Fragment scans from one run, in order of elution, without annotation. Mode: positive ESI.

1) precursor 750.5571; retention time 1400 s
strong (>30%): 327.077 453.217 579.358
medium (5-30%): 71.085 85.100 705.496
weak (<5%): 57.070 119.881 236.070 376.908 551.034

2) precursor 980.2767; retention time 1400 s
strong (>30%): 167.055 225.042 239.095 299.062 359.028
medium (5-30%): 73.047 80.882 91.057 149.045 189.044 221.084 227.022 268.978 281.051 285.010 303.020 342.999 344.976 355.070 418.993 612.125 726.023 739.995 750.813 976.465
weak (<5%): 58.044 61.917 113.041 152.834 672.885 697.868 769.862

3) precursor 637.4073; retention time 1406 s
strong (>30%): 303.190 379.188
medium (5-30%): 397.199 637.406

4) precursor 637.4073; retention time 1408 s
strong (>30%): 303.190 379.189
medium (5-30%): 397.199 637.408

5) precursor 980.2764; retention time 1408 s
strong (>30%): 167.055 225.042 239.094 299.061 359.027
medium (5-30%): 73.046 91.057 149.045 221.083 227.020 268.977 281.049 283.030 285.011 303.020 342.998 344.976 354.279 355.069 418.996 486.784 608.586 683.291
weak (<5%): 171.852 204.939 246.026 263.919 265.898 266.997 311.903 341.893 360.958 364.793 475.447 585.478 600.767

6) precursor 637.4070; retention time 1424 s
strong (>30%): 303.190 379.188
medium (5-30%): 397.198 637.406

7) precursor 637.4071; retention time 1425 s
strong (>30%): 303.190 379.188
medium (5-30%): 397.198 637.407

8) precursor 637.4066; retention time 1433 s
strong (>30%): 303.190 379.188
medium (5-30%): 397.199 637.407

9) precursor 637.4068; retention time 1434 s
strong (>30%): 303.190 379.188
medium (5-30%): 397.199 637.407

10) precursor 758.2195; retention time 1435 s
strong (>30%): 91.057 167.055 239.094 299.061 344.975 359.027
medium (5-30%): 114.072 149.044 221.082 225.042 227.020 281.048 283.028 285.008 303.016 341.015 355.066 415.033
weak (<5%): 74.918 103.002 132.044 139.040 142.866 146.079 199.111 212.172 216.128 268.267 298.763 342.993 378.370 384.122 454.724 480.775 533.408 680.445

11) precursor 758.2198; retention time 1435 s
strong (>30%): 91.057 167.055 299.061 359.028
medium (5-30%): 114.073 149.045 221.083 225.042 227.021 239.094 281.050 283.028 285.008 303.020 342.994 344.976 355.068
weak (<5%): 79.011 91.032 92.945 153.190 224.160 268.978 276.998 280.162 329.947 415.034 418.995 490.682

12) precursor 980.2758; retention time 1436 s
strong (>30%): 91.057 167.055 225.043 239.094 299.061 359.027
medium (5-30%): 54.897 73.046 149.044 221.084 227.022 268.978 281.051 285.008 303.020 344.977 355.070 826.183 901.705 958.933
weak (<5%): 64.073 77.096 103.101 105.071 113.134 114.072 214.890 275.936 283.029 320.059 322.669 354.736 564.324 914.296

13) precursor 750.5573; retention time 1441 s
strong (>30%): 327.077 453.218 579.357
medium (5-30%): 71.085 85.100 705.499
weak (<5%): 245.796 393.408 456.325 664.372

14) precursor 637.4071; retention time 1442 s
strong (>30%): 303.190 379.188
medium (5-30%): 397.199 637.405

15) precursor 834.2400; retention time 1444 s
strong (>30%): 91.057 149.044 167.055 225.042 239.094 285.008 299.061 300.062 301.059 355.071
medium (5-30%): 73.046 114.073 168.056 169.052 221.084 227.038 240.095 241.092 268.979 281.049 283.030 286.009 287.008 303.019 304.021 305.018 344.972 345.973 346.976 356.069 357.066 359.027 360.029 361.025 418.991 420.991

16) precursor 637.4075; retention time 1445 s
strong (>30%): 303.190 379.188
medium (5-30%): 397.198 637.407

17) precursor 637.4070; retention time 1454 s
strong (>30%): 303.190 379.188
medium (5-30%): 186.221 397.198 637.408

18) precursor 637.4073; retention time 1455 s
strong (>30%): 303.190 379.188
medium (5-30%): 186.221 397.198 637.407

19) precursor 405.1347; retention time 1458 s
strong (>30%): 115.964 133.974 145.015 231.942
medium (5-30%): 87.120 128.000 131.000 139.988 140.000 143.000 155.036 155.996 156.990 157.016 159.031 161.011 163.026 168.032 173.011 173.047 181.053 182.826 211.099 213.931 241.109 357.105 392.853
weak (<5%): 51.028 60.010 106.847 121.025 141.021 214.220 238.798

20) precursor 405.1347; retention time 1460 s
strong (>30%): 115.964 133.974 145.016
medium (5-30%): 111.854 128.000 130.999 140.000 143.000 145.118 155.035 155.996 156.990 161.010 163.025 166.191 168.030 173.046 211.098 213.932 231.942 241.109
weak (<5%): 62.895 82.097 95.989 106.898 121.040 140.995 154.016 158.010 169.026 171.030 272.127 277.021 353.303

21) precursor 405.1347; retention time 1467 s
strong (>30%): 115.964 133.975 145.016
medium (5-30%): 128.000 131.000 139.988 140.000 140.995 143.000 154.016 155.000 155.037 155.996 156.991 158.010 159.032 161.011 163.026 168.031 173.048 181.052 211.100 213.931 231.942 241.110
weak (<5%): 65.888 92.948 101.963 116.984 153.140 170.011 175.026 186.178 201.041 373.738 377.174

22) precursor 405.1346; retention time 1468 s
strong (>30%): 115.964 133.974 231.941
medium (5-30%): 127.999 130.999 139.999 142.999 145.015 155.035 155.995 156.990 157.014 161.009 168.030 173.047 211.099 213.930 236.946 241.106 248.303 314.197
weak (<5%): 68.041 70.987 90.085 95.084 128.125 146.010 154.015 158.010 173.009 222.078 280.242 296.822 335.139 388.013 395.210

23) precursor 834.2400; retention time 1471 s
strong (>30%): 91.057 167.055 225.042 239.095 285.009 299.061 300.062 301.060 359.028
medium (5-30%): 73.047 114.073 149.044 168.056 169.052 221.083 226.043 227.021 227.041 240.096 241.092 268.976 281.051 286.009 287.010 303.020 304.020 344.975 345.975 346.973 355.068 356.071 357.069 360.026 361.025 418.993 420.993

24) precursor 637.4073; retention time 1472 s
strong (>30%): 303.190 379.188
medium (5-30%): 380.191 397.199 637.407
weak (<5%): 186.221

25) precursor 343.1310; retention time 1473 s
strong (>30%): 343.135
weak (<5%): 60.911 64.003 86.991 133.054 136.977 164.075 308.670 338.984

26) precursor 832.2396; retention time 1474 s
strong (>30%): 91.057 167.055 239.095 285.009 299.062 355.069 359.028
medium (5-30%): 73.046 149.045 221.084 225.043 227.022 268.978 281.051 283.030 286.989 303.020 342.997 344.976 373.081 415.035 418.994
weak (<5%): 114.072 266.997 324.983 341.016

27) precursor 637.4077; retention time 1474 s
strong (>30%): 303.190 379.188
medium (5-30%): 186.221 397.198 637.406

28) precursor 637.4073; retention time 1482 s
strong (>30%): 303.190 379.188
medium (5-30%): 304.193 380.191 397.199 637.407
weak (<5%): 62.981

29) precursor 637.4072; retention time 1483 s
strong (>30%): 303.190 379.188
medium (5-30%): 304.194 380.191 397.199 637.408
weak (<5%): 62.981 381.187

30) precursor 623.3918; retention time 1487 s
strong (>30%): 289.175 379.188
medium (5-30%): 303.190 365.173 397.198 623.391

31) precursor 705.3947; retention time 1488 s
strong (>30%): 303.190 343.131 379.188 385.178 637.406
medium (5-30%): 397.200
weak (<5%): 327.078 361.142 403.189

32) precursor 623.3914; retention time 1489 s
strong (>30%): 289.174 379.188
medium (5-30%): 303.190 365.173 397.198 623.391

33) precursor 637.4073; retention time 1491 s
strong (>30%): 303.190 379.188
medium (5-30%): 397.198 637.407

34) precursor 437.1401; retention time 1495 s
strong (>30%): 191.036 207.031 219.068 232.076 233.083 246.091 334.167 432.134
medium (5-30%): 116.972 189.019 190.014 193.014 203.035 204.029 205.014 205.052 208.039 217.050 218.058 221.045 231.070 245.081 247.100 249.076 260.105 273.116 274.123 286.984 299.023 311.021 311.148 312.029 313.038 353.069 409.119 414.124

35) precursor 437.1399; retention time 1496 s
strong (>30%): 191.036 207.031 219.067 232.075 233.083 246.091 334.167 414.124 432.134
medium (5-30%): 116.971 189.021 190.016 193.016 203.037 205.016 205.052 208.040 217.052 218.060 231.069 235.063 245.083 247.099 249.078 260.107 273.115 274.123 286.991 299.024 311.024 311.151 312.033 313.040 325.042 353.071 409.119

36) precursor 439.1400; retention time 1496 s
strong (>30%): 193.031 209.026 221.063 233.063 234.070 235.078 248.086 336.163 416.120 434.129
medium (5-30%): 118.967 191.016 191.036 195.010 207.011 207.047 210.034 219.048 219.067 220.055 232.075 233.083 246.091 247.079 249.094 251.075 275.108 276.118 288.982 299.005 301.020 313.020 313.147 315.036 328.044 411.112

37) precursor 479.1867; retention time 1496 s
strong (>30%): 191.036 246.091 260.106 261.114 274.122 288.137
medium (5-30%): 194.024 202.028 203.037 204.044 205.052 207.031 208.037 217.052 219.067 232.075 236.070 247.100 259.099 275.130 282.993 285.008 286.986 287.130 297.008 301.004 311.025 315.161 316.168 327.056 339.057 353.070 395.116 451.168 456.169 474.181

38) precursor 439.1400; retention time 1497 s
strong (>30%): 193.032 220.055 221.063 234.071 235.079 248.086 336.161 416.120 434.130
medium (5-30%): 118.967 192.011 195.011 207.011 207.046 209.027 210.035 219.046 219.067 231.066 232.076 233.063 233.082 237.058 249.094 251.074 275.109 276.117 288.980 299.004 301.019 313.019 314.028 328.040 355.065 411.114 439.137

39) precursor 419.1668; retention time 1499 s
strong (>30%): 391.145 409.156
medium (5-30%): 373.134 414.161
weak (<5%): 337.116

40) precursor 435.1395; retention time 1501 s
strong (>30%): 389.107 407.118 412.124
medium (5-30%): 269.099 351.071 367.066 369.081 387.095 430.135
weak (<5%): 91.054 145.101 209.026 267.084 349.054 365.073 379.088 392.100 394.114 435.139

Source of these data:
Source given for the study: environmental samples
Instrument: Q Exactive
Study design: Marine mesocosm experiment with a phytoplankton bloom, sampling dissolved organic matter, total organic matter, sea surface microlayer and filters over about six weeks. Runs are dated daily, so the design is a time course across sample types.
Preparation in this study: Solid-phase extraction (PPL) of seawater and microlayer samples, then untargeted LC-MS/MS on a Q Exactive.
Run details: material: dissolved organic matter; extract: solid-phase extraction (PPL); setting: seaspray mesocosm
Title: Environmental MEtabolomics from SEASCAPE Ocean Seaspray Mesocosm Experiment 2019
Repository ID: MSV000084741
